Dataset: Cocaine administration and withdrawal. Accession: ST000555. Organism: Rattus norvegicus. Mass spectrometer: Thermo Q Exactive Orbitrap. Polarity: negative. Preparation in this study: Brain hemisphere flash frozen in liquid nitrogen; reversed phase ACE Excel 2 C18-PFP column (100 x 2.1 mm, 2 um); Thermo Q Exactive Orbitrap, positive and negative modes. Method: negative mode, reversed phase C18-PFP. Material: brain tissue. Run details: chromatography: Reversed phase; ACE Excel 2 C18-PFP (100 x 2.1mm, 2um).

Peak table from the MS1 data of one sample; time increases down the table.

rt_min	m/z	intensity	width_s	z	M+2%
5.87	694.8	1.2e4	4	1	-
5.87	706.3	1.1e4	4	-	-
5.87	992.7	9.9e3	5	-	-
5.87	678.3	9.7e3	6	-	-
5.87	978.0	9.0e3	4	-	-
5.87	964.2	8.9e3	6	-	-
5.87	853.5	8.2e3	9	-	-
5.87	667.3	7.8e3	2	-	-
5.87	197.1	7.3e3	2	-	-
5.87	523.5	6.3e3	5	-	-
5.87	990.1	6.0e3	7	-	-
5.87	905.5	3.1e4	10	-	-
5.87	790.5	1.9e4	2	-	-
5.87	704.6	1.4e4	9	-	-
5.87	979.5	1.3e4	6	-	-
5.87	619.0	1.3e4	4	-	-
5.87	812.7	1.2e4	3	-	-
5.87	796.2	1.0e4	8	1	-
5.87	981.9	1.0e4	3	-	-
5.87	219.2	6.6e3	3	-	-
5.87	623.5	6.4e3	9	-	-
5.87	783.6	6.0e3	5	-	-
5.88	632.1	2.1e4	7	-	-
5.88	946.5	2.0e4	3	-	-
5.88	882.3	1.9e4	11	-	-
5.88	945.3	1.6e4	6	-	-
5.88	899.1	1.4e4	4	-	-
5.88	519.5	1.4e4	6	-	-
5.88	828.8	1.1e4	4	-	-
5.88	961.7	1.1e4	3	-	-
5.88	763.7	1.1e4	6	1	-
5.88	638.6	9.7e3	4	-	-
5.88	936.1	9.2e3	6	-	-
5.88	984.1	9.1e3	10	-	-
5.88	918.7	8.2e3	3	-	-
5.88	474.4	8.1e3	5	-	-
5.88	989.8	7.8e3	8	-	-
5.88	723.8	6.3e3	3	-	-
5.88	697.4	5.7e3	3	-	-
5.88	887.2	1.8e4	4	-	-
5.88	818.2	1.7e4	14	-	-
5.88	924.0	1.7e4	5	1	-
5.88	550.6	1.7e4	11	-	-
5.88	971.5	1.5e4	3	-	-
5.88	709.3	9.7e3	5	-	-
5.88	987.2	9.2e3	2	-	-
5.88	507.3	8.6e3	1	-	-
5.88	865.4	7.8e3	9	-	-
5.88	452.5	7.6e3	3	-	-
5.88	872.4	7.3e3	4	-	-
5.88	841.7	6.9e3	3	-	-
5.88	707.3	6.5e3	2	-	-
5.88	698.9	6.4e3	3	-	-
5.88	684.0	5.7e3	2	-	-
5.89	906.5	2.1e4	8	-	-
5.89	689.7	1.4e4	3	-	-
5.89	973.5	1.3e4	6	-	-
5.89	250.5	1.1e4	6	-	-
5.89	969.7	1.1e4	4	1	-
5.89	951.2	9.4e3	4	-	-
5.89	957.0	9.1e3	10	-	-
5.89	460.3	9.1e3	3	-	-
5.89	794.4	8.8e3	11	-	-
5.89	399.0	8.2e3	5	-	-
5.89	612.5	8.0e3	5	-	-
5.89	671.7	7.3e3	4	-	-
5.89	444.3	7.0e3	2	-	-
5.90	631.2	3.5e4	3	-	-
5.90	606.2	1.6e4	5	-	-
5.90	850.5	1.4e4	5	-	-
5.90	620.2	1.4e4	3	-	-
5.90	228.4	1.0e4	2	-	-
5.90	804.3	7.9e3	3	-	-
5.90	668.9	6.3e3	6	-	-
5.90	158.2	6.1e3	10	-	-
5.91	692.6	3.0e4	18	-	-
5.91	595.3	1.3e4	4	-	-
5.91	326.3	1.2e4	3	-	-
5.91	911.3	1.1e4	9	-	-
5.91	355.9	1.1e4	3	-	-
5.91	884.8	1.1e4	6	-	-
5.91	641.5	1.1e4	4	-	-
5.91	846.5	1.0e4	3	-	-
5.91	621.1	1.0e4	4	-	-
5.91	845.3	8.9e3	8	-	-
5.91	605.6	8.4e3	4	-	-
5.91	940.1	7.9e3	3	-	-
5.91	465.5	6.9e3	6	-	-
5.91	618.1	6.6e3	5	-	-
5.91	809.8	6.6e3	5	-	-
5.91	609.4	6.5e3	7	-	-
5.91	221.0	5.9e3	6	-	-
5.91	596.1	3.6e4	3	1	-
5.91	958.1	2.2e4	5	-	-
5.91	761.6	2.0e4	13	-	-
5.91	912.3	1.9e4	11	-	-
5.91	369.4	1.7e4	3	-	-
5.91	954.4	1.5e4	4	-	-
5.91	689.0	1.1e4	3	-	-
5.91	858.6	9.4e3	3	-	-
5.91	608.2	8.2e3	15	-	-
5.91	493.3	8.0e3	3	-	-
5.91	963.5	6.5e3	3	-	-
5.92	582.1	3.9e4	3	-	-
5.92	400.2	1.5e4	9	-	-
5.92	665.9	1.3e4	3	1	-
5.92	966.1	1.3e4	9	-	-
5.92	705.6	1.2e4	14	-	-
5.92	85.0	1.1e4	24	-	-
5.92	923.0	9.7e3	2	-	-
5.92	893.4	8.6e3	7	-	-
5.92	856.1	7.9e3	3	-	-
5.92	936.5	7.8e3	6	-	-
5.92	967.9	7.4e3	5	-	-
5.92	435.3	5.8e3	3	-	-
5.92	940.7	5.8e3	4	-	-
5.93	368.4	2.6e4	3	-	-
5.93	930.3	2.6e4	12	-	-
5.93	377.1	2.3e4	3	-	-
5.93	928.2	2.1e4	3	-	-
5.93	659.1	1.8e4	4	-	-
5.93	393.5	1.4e4	3	-	-
5.93	885.5	1.4e4	7	-	-
5.93	872.0	1.3e4	3	-	-
5.93	868.2	1.3e4	9	-	-
5.93	687.6	1.2e4	6	-	-
5.93	685.7	1.0e4	7	-	-
5.93	984.7	9.3e3	5	-	-
5.93	822.4	8.9e3	6	-	-
5.93	942.1	8.1e3	7	-	-
5.93	995.8	6.9e3	6	-	-
5.93	600.7	6.8e3	4	-	-
5.93	724.6	6.2e3	2	-	-
5.93	888.4	3.7e4	12	-	-
5.93	917.2	1.4e4	19	-	-
5.93	943.5	1.3e4	6	-	-
5.93	732.5	1.1e4	4	-	-
5.93	612.8	9.8e3	3	-	-
5.93	804.8	9.3e3	5	-	-
5.93	975.1	9.1e3	3	-	-
5.93	970.2	8.0e3	5	-	-
5.93	757.8	6.8e3	4	-	-
5.93	383.3	6.0e3	4	-	-
5.93	123.0	5.7e3	10	-	-
5.94	886.8	2.3e4	6	-	-
5.94	946.2	1.6e4	8	-	-
5.94	944.0	1.6e4	8	-	-
5.94	694.6	1.3e4	8	-	-
5.94	644.2	1.1e4	5	-	-
5.94	639.0	1.0e4	5	-	-
5.94	382.3	9.5e3	4	-	-
5.94	754.7	7.8e3	5	-	-
5.94	781.6	6.9e3	7	-	-
5.94	343.4	6.5e3	11	-	-
5.94	908.2	6.5e3	7	-	-
5.95	432.7	2.3e4	2	-	-
5.95	309.3	1.9e4	4	-	-
5.95	341.3	1.9e4	2	-	-
5.95	639.5	1.2e4	6	-	-
5.95	577.9	1.2e4	1	-	-
5.95	690.6	8.8e3	5	-	-
5.95	653.5	8.7e3	6	-	-
5.95	373.4	6.9e3	3	-	-
5.95	501.2	6.0e3	4	-	-
5.96	674.8	3.6e4	22	-	-
5.96	280.3	2.8e4	2	-	-
5.96	897.0	2.7e4	12	-	-
5.96	327.4	2.0e4	2	-	-
5.96	972.4	1.7e4	5	-	-
5.96	878.4	1.5e4	8	-	-
5.96	433.3	1.2e4	3	-	-
5.96	894.4	9.8e3	12	-	-
5.96	410.4	9.7e3	4	-	-
5.96	569.3	9.2e3	4	-	-
5.96	689.6	8.1e3	4	-	-
5.96	249.2	8.0e3	11	-	-
5.96	242.2	7.8e3	3	-	-
5.96	721.9	7.7e3	6	-	-
5.96	698.6	7.2e3	2	-	-
5.96	891.3	3.2e4	7	-	-
5.96	913.3	1.7e4	13	-	-
5.96	951.8	1.4e4	11	1	-
5.96	881.9	1.3e4	5	-	-
5.96	909.1	1.1e4	5	-	-
5.96	541.8	1.1e4	3	-	-
5.96	919.2	1.1e4	4	-	-
5.96	787.5	1.0e4	5	-	-
5.96	796.8	9.2e3	3	-	-
5.97	655.6	1.4e4	11	-	-
5.97	870.5	1.3e4	8	1	-
5.97	918.6	1.3e4	5	-	-
5.97	671.2	1.3e4	9	-	-
5.97	907.1	1.0e4	5	-	-
5.97	997.0	9.2e3	4	-	-
5.97	669.5	8.9e3	1	-	-
5.97	691.3	8.0e3	3	-	-
5.97	801.2	5.9e3	3	-	-
5.98	883.1	2.9e4	7	-	-
5.98	980.6	2.3e4	8	1	-
5.98	994.8	1.7e4	3	-	-
5.98	850.4	1.7e4	8	-	-
5.98	677.4	1.6e4	15	-	-
5.98	791.0	1.5e4	3	-	-
5.98	959.4	1.4e4	4	1	-
5.98	827.0	1.3e4	3	-	-
5.98	727.5	1.2e4	9	-	-
5.98	795.8	1.1e4	7	-	-
5.98	757.4	1.1e4	4	-	-
5.98	847.7	1.0e4	4	-	-
5.98	793.7	1.0e4	7	-	-
5.98	806.4	9.3e3	2	-	-
5.98	621.5	9.2e3	3	-	-
5.98	451.5	7.6e3	6	-	-
5.98	349.4	6.2e3	2	-	-
5.98	861.7	3.1e4	6	-	-
5.98	299.2	2.9e4	2	-	-
5.98	976.8	2.1e4	4	1	-
5.98	848.1	1.9e4	6	-	-
5.98	115.0	1.7e4	21	-	-
5.98	629.5	1.4e4	7	-	-
5.98	834.8	1.3e4	6	-	-
5.98	852.6	1.2e4	15	-	-
5.98	707.2	1.1e4	10	-	-
5.98	145.0	1.1e4	14	-	-
5.98	335.3	1.0e4	4	-	-
5.98	720.6	1.0e4	6	1	-
5.98	972.0	1.0e4	4	-	-
5.98	336.4	9.3e3	4	-	-
5.98	418.4	9.0e3	5	-	-
5.98	725.2	8.6e3	3	-	-
5.98	726.0	7.8e3	2	-	-
5.98	365.2	7.7e3	4	-	-
5.98	372.8	7.5e3	7	-	-
5.98	535.7	7.2e3	8	-	-
5.98	934.3	7.0e3	5	-	-
5.98	710.4	6.8e3	3	-	-
5.99	964.9	3.8e4	3	-	-
5.99	410.2	3.3e4	2	1	-
5.99	419.8	3.3e4	2	-	-
5.99	976.2	3.1e4	3	-	-
5.99	882.6	2.9e4	2	-	-
5.99	742.1	2.5e4	3	-	-
5.99	962.0	1.5e4	3	-	-
5.99	868.6	1.4e4	2	-	-
5.99	986.8	1.4e4	4	-	-
5.99	405.3	1.4e4	3	-	-
5.99	135.0	1.3e4	2	-	-
5.99	967.3	1.3e4	4	-	-
5.99	990.2	1.2e4	7	-	-
5.99	756.6	1.1e4	5	-	-
5.99	953.1	1.1e4	5	-	-
5.99	406.5	1.0e4	4	-	-
5.99	618.8	9.7e3	3	-	-
5.99	992.2	9.3e3	10	-	-
5.99	802.1	8.8e3	3	-	-
5.99	825.6	8.8e3	9	-	-
5.99	465.3	7.9e3	3	-	-
5.99	381.3	7.4e3	5	-	-
5.99	996.3	6.5e3	4	-	-
5.99	622.6	6.5e3	3	-	-
6.00	395.3	3.3e4	2	-	-
6.00	604.7	1.6e4	2	1	-
6.00	915.5	1.6e4	13	-	-
6.00	436.7	1.3e4	2	-	-
6.00	900.1	1.2e4	4	-	-
6.00	821.5	1.2e4	3	-	-
6.00	884.6	1.2e4	5	-	-
6.00	273.2	1.2e4	2	-	-
6.00	935.1	9.7e3	3	-	-
6.00	910.3	9.5e3	4	-	-
6.00	474.9	9.5e3	4	-	-
6.00	437.5	8.5e3	11	-	-
6.00	799.6	8.4e3	4	-	-
6.00	407.4	7.7e3	3	-	-
6.00	441.3	7.5e3	16	-	-
6.00	228.5	7.4e3	2	-	-
6.00	476.6	7.1e3	3	-	-
6.00	308.5	6.6e3	5	-	-
6.00	746.3	6.4e3	2	-	-
6.00	585.2	6.1e3	8	-	-
6.00	997.8	5.8e3	3	-	-
6.00	764.7	3.2e4	5	1	-
6.00	892.2	1.9e4	4	-	-
6.00	676.4	1.8e4	3	-	-
6.00	724.4	1.5e4	3	-	-
6.00	998.9	1.3e4	6	1	-
6.00	921.6	1.2e4	2	1	-
6.00	987.3	1.1e4	5	-	-
6.00	739.5	1.1e4	2	-	-
6.00	830.5	1.1e4	5	-	-
6.00	813.5	1.0e4	4	-	-
6.00	806.7	9.0e3	3	-	-
6.00	423.3	9.0e3	7	-	-
6.00	950.3	8.7e3	2	-	-
6.00	669.0	8.3e3	5	1	-
6.00	523.3	8.0e3	5	-	-
6.00	920.4	7.9e3	4	-	-
6.00	788.1	7.7e3	9	-	-
6.00	753.0	7.2e3	3	-	-
6.00	856.0	6.9e3	4	-	-
6.00	970.0	6.4e3	3	-	-
6.01	693.0	2.4e4	9	-	-
6.01	417.4	2.1e4	3	-	-
6.01	741.7	1.6e4	6	-	-
6.01	729.7	1.4e4	5	-	-
6.01	732.7	1.1e4	5	-	-
6.01	704.0	9.7e3	2	-	-
6.01	780.9	9.0e3	4	-	-
6.01	551.6	8.8e3	5	-	-
6.01	520.6	7.9e3	4	-	-
6.01	554.6	6.8e3	5	-	-
6.01	558.3	5.9e3	3	-	-
6.02	826.6	2.3e4	12	1	-
6.02	518.6	2.2e4	6	-	-
6.02	883.4	2.0e4	5	-	-
6.02	687.8	1.6e4	4	1	-
6.02	556.5	1.4e4	3	1	-
6.02	453.5	1.2e4	2	-	-
6.02	705.0	9.8e3	4	-	-
6.02	754.7	8.6e3	4	-	-
6.02	893.8	8.4e3	2	-	-
6.02	708.1	7.2e3	7	-	-
6.02	651.9	7.1e3	6	-	-
6.02	686.9	7.0e3	6	-	-
6.02	691.0	6.9e3	6	-	-
6.02	767.9	6.2e3	2	-	-
6.02	493.4	5.7e3	4	-	-
6.02	435.4	2.5e4	2	1	-
6.02	789.5	2.2e4	31	-	-
6.02	887.3	2.1e4	17	-	-
6.02	724.9	1.8e4	2	-	-
6.02	370.8	1.7e4	3	-	-
6.02	566.5	1.6e4	4	-	-
6.02	567.4	1.4e4	3	-	-
6.02	664.9	1.3e4	3	-	-
6.02	730.8	1.3e4	5	-	-
6.02	603.5	1.3e4	6	-	-
6.02	910.8	1.3e4	5	-	-
6.02	744.6	1.3e4	15	-	-
6.02	452.4	1.2e4	3	-	-
6.02	679.5	1.1e4	6	-	-
6.02	293.3	9.8e3	2	-	-
6.02	910.0	9.8e3	4	-	-
6.02	671.7	9.8e3	5	-	-
6.02	637.5	9.1e3	3	-	-
6.02	382.4	8.9e3	2	-	-
6.02	771.7	8.8e3	7	-	-
6.02	159.0	7.6e3	11	-	-
6.02	576.7	7.3e3	3	-	-
6.02	161.1	7.3e3	6	-	-
6.02	512.4	6.7e3	5	-	-
6.02	239.1	6.2e3	12	-	-
6.03	595.4	3.6e4	3	-	-
6.03	565.8	3.1e4	3	-	-
6.03	665.8	3.1e4	3	1	-
6.03	603.9	2.4e4	2	1	-
6.03	731.7	1.7e4	8	-	-
6.03	993.9	1.5e4	3	-	-
6.03	942.0	1.1e4	9	-	-
6.03	723.6	1.1e4	4	-	-
6.03	838.5	1.0e4	11	-	-
6.03	722.0	9.8e3	4	-	-
6.03	639.7	9.8e3	4	-	-
6.03	727.7	8.9e3	5	-	-
6.03	371.9	7.8e3	3	-	-
6.03	801.6	5.8e3	4	-	-
6.04	658.2	2.4e4	3	-	-
6.04	693.9	1.5e4	3	-	-
6.04	681.5	1.5e4	7	-	-
6.04	683.9	1.3e4	5	-	-
6.04	881.5	1.3e4	5	-	-
6.04	822.2	1.2e4	3	-	-
6.04	847.6	1.0e4	3	-	-
6.04	885.6	1.0e4	5	-	-
6.04	619.1	9.1e3	4	-	-
6.04	955.5	8.5e3	2	-	-
6.04	703.5	7.8e3	8	-	-
6.04	498.4	7.6e3	5	-	-
6.04	461.4	7.5e3	5	-	-
6.04	814.1	6.4e3	2	-	-
6.05	743.7	2.3e4	12	-	-
6.05	782.1	2.2e4	2	-	-
6.05	882.5	1.8e4	2	-	-
6.05	793.1	1.7e4	4	-	-
6.05	836.6	1.5e4	11	-	-
6.05	943.1	1.3e4	3	-	-
6.05	932.4	1.3e4	2	-	-
6.05	935.7	1.1e4	5	-	-
6.05	607.4	1.0e4	11	-	-
6.05	364.5	9.9e3	2	-	-
6.05	302.4	9.6e3	2	-	-
6.05	709.2	9.0e3	6	-	-
6.05	808.4	9.0e3	5	-	-
6.05	384.8	8.6e3	3	-	-
6.05	726.6	8.5e3	6	-	-
6.05	784.8	6.5e3	9	-	-
6.05	780.0	6.3e3	12	-	-
6.05	341.3	6.0e3	3	-	-
6.05	521.5	5.8e3	7	-	-
6.05	877.4	3.7e4	11	-	-
